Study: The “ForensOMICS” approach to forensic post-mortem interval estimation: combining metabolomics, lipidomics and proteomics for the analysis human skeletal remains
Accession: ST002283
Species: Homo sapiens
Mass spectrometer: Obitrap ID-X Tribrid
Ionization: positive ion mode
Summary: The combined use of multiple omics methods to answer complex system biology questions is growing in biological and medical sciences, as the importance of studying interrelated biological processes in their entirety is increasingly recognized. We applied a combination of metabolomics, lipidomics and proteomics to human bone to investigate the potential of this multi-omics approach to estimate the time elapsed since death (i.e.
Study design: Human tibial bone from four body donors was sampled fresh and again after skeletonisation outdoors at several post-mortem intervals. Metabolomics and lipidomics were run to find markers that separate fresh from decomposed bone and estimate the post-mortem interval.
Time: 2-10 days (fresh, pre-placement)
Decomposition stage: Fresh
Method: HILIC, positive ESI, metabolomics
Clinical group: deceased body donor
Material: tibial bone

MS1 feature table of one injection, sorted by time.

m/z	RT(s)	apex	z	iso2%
146.0596	160	1.7e5	-	-
296.1033	160	1.5e5	-	-
597.1445	160	1.1e5	-	-
650.3937	160	6.7e4	-	-
338.1930	160	6.6e4	-	-
514.3896	160	5.3e4	-	-
665.2430	160	3.5e5	-	-
274.2733	160	2.8e5	-	-
667.2404	160	2.4e5	-	-
414.7613	160	2.2e5	-	-
860.6639	160	2.0e5	-	-
800.0570	160	1.5e5	-	-
316.1858	160	1.4e5	-	-
700.5553	160	9.7e4	-	-
230.2472	160	9.0e4	-	-
301.1862	160	8.6e4	-	-
338.1680	160	8.4e4	-	-
129.1019	160	8.1e4	-	-
282.2055	160	8.0e4	-	-
175.1071	160	6.5e4	-	-
452.3939	160	5.7e4	-	-
311.1681	161	3.6e5	-	-
219.1737	161	3.1e5	-	-
300.2161	161	2.5e5	-	-
516.3001	161	2.4e5	-	-
301.2841	161	2.3e5	-	-
132.1015	161	2.3e5	-	-
916.5655	161	2.2e5	1	-
340.2088	161	1.9e5	-	-
201.1956	161	1.9e5	-	-
229.1540	161	1.7e5	-	-
143.0811	161	1.6e5	-	-
960.5922	161	1.5e5	1	-
280.2263	161	1.3e5	-	-
309.1800	161	1.3e5	-	-
186.1483	161	1.2e5	-	-
693.4082	161	1.1e5	-	-
436.7740	161	1.1e5	-	-
323.1685	161	8.3e4	-	-
614.4818	161	6.8e4	-	-
429.2123	161	5.3e4	-	-
666.4663	161	4.8e4	-	-
265.1152	162	1.2e5	-	-
277.1902	162	7.7e4	-	-
197.1275	162	3.1e5	-	-
225.1227	162	3.0e5	-	-
242.1492	162	1.5e5	-	-
115.0498	162	1.3e5	-	-
168.1225	162	5.9e4	-	-
692.4045	163	3.2e5	-	-
736.4307	163	2.5e5	1	-
182.1898	163	2.1e5	-	-
421.2590	163	1.4e5	2	-
159.0760	163	1.4e5	-	-
472.2744	163	1.1e5	-	-
189.0518	163	9.2e4	-	-
399.2460	163	8.1e4	-	-
138.0657	163	7.3e4	-	-
780.4568	163	1.5e5	-	-
298.1390	163	1.0e5	-	-
568.7333	163	9.7e4	-	-
144.0651	163	7.9e4	-	-
251.1846	163	6.5e4	-	-
110.0597	163	6.3e4	-	-
444.2803	163	6.2e4	-	-
279.1311	163	6.0e4	-	-
428.2484	163	5.5e4	-	-
443.3397	163	5.2e4	-	-
824.4822	164	7.0e4	-	-
352.1476	164	5.6e4	-	-
330.1652	164	2.2e5	-	-
198.1272	164	1.5e5	-	-
155.1539	164	1.5e5	-	-
170.9694	164	1.3e5	-	-
443.2721	164	1.1e5	2	-
256.1649	164	9.3e4	-	-
487.2978	164	8.0e4	-	-
246.2421	164	7.6e4	-	-
318.9497	164	7.1e4	-	-
280.1900	164	7.1e4	-	-
305.2216	164	6.4e4	-	-
239.1383	164	6.3e4	-	-
286.1754	164	6.1e4	-	-
887.6077	164	5.7e4	-	-
167.1174	164	5.4e4	-	-
375.2241	164	5.3e4	-	-
140.0702	164	5.2e4	-	-
408.3679	164	5.0e4	-	-
212.1177	165	1.3e5	-	-
298.2005	165	1.2e5	-	-
255.1332	165	1.1e5	-	-
442.2291	165	5.9e4	-	-
257.1489	166	1.7e5	-	-
227.1384	166	1.3e5	-	-
216.1952	166	6.9e4	-	-
220.0962	166	1.4e5	-	-
196.1075	166	5.7e4	-	-
120.0804	167	1.3e5	-	-
209.0916	167	8.1e4	-	-
355.2587	167	7.0e4	-	-
171.1124	167	6.2e4	-	-
331.1604	167	5.8e4	-	-
216.1337	167	5.5e4	-	-
185.1279	167	3.1e5	-	-
166.0858	167	2.5e5	-	-
199.1072	167	1.5e5	-	-
173.0916	167	6.1e4	-	-
453.2702	167	5.9e4	-	-
456.3315	167	5.0e4	-	-
427.3888	168	2.3e5	1	-
449.6234	168	1.6e5	3	-
167.1062	168	1.1e5	-	-
416.2136	168	6.4e4	-	-
278.1743	168	5.5e4	-	-
413.2389	168	5.5e4	-	-
554.3923	168	5.2e4	-	-
272.1234	168	5.1e4	-	-
357.1764	169	1.4e5	-	-
285.2278	169	1.2e5	-	-
458.6235	169	1.0e5	3	-
667.8954	169	8.2e4	2	-
174.1484	169	7.3e4	-	-
668.9825	169	5.5e4	-	-
443.9479	169	5.4e4	-	-
822.5708	169	5.0e4	-	-
492.3076	169	4.9e4	-	-
290.2068	169	1.3e5	-	-
197.0916	169	1.2e5	-	-
379.1587	169	9.2e4	-	-
298.1852	169	8.0e4	-	-
169.0967	169	7.8e4	-	-
690.4097	169	5.0e4	-	-
215.1385	169	4.8e4	-	-
754.9741	170	3.0e5	-	-
487.9739	170	2.3e5	-	-
816.6385	170	2.3e5	-	-
173.4621	170	2.1e5	-	-
303.2019	170	2.0e5	-	-
473.2988	170	1.9e5	3	-
729.9572	170	1.2e5	-	-
638.9718	170	1.2e5	-	-
341.2431	170	1.1e5	-	-
271.1645	170	1.1e5	-	-
116.0702	170	1.0e5	-	-
744.5816	170	1.0e5	-	-
636.4442	170	1.0e5	-	-
793.0631	170	9.3e4	-	-
402.2341	170	7.8e4	-	-
924.1372	170	6.8e4	-	-
226.0116	170	6.8e4	-	-
564.0709	170	6.2e4	-	-
733.9348	170	5.9e4	-	-
209.1279	170	5.7e4	-	-
760.4622	170	5.7e4	-	-
572.9320	170	5.3e4	-	-
149.0957	170	5.3e4	-	-
463.2166	170	5.1e4	-	-
441.2340	170	5.1e4	-	-
685.5639	170	5.0e4	-	-
327.3806	170	4.9e4	-	-
228.1336	171	3.7e5	-	-
507.2439	171	1.9e5	-	-
250.1156	171	1.7e5	-	-
488.3078	171	1.2e5	-	-
502.9839	171	8.6e4	-	-
242.1493	171	8.3e4	-	-
158.1647	171	5.5e4	-	-
258.1442	171	5.4e4	-	-
288.2162	172	2.4e5	-	-
323.1684	172	2.3e5	-	-
284.1597	172	1.6e5	-	-
244.1901	172	1.5e5	-	-
210.1231	172	1.3e5	-	-
466.2917	172	1.3e5	-	-
280.1261	172	1.1e5	-	-
531.9988	172	9.5e4	3	-
212.1024	172	6.6e4	-	-
381.2858	172	5.8e4	-	-
517.6582	172	5.4e4	-	-
103.9552	172	5.0e4	-	-
198.1230	173	5.6e4	-	-
219.1737	173	1.4e5	-	-
239.0997	173	1.1e5	-	-
301.1860	173	1.0e5	-	-
224.0999	173	8.7e4	-	-
372.2234	173	7.4e4	-	-
757.0344	173	6.0e4	-	-
540.4455	173	5.9e4	-	-
211.1072	173	5.2e4	-	-
277.1151	173	5.0e4	-	-
770.5483	174	3.6e5	-	-
399.3576	174	3.4e5	-	-
505.8900	174	3.2e5	-	-
652.4097	174	3.0e5	-	-
577.7426	174	2.9e5	-	-
513.8878	174	2.9e5	-	-
572.4308	174	2.8e5	-	-
533.3393	174	2.7e5	-	-
592.7525	174	2.6e5	-	-
721.5053	174	2.4e5	1	-
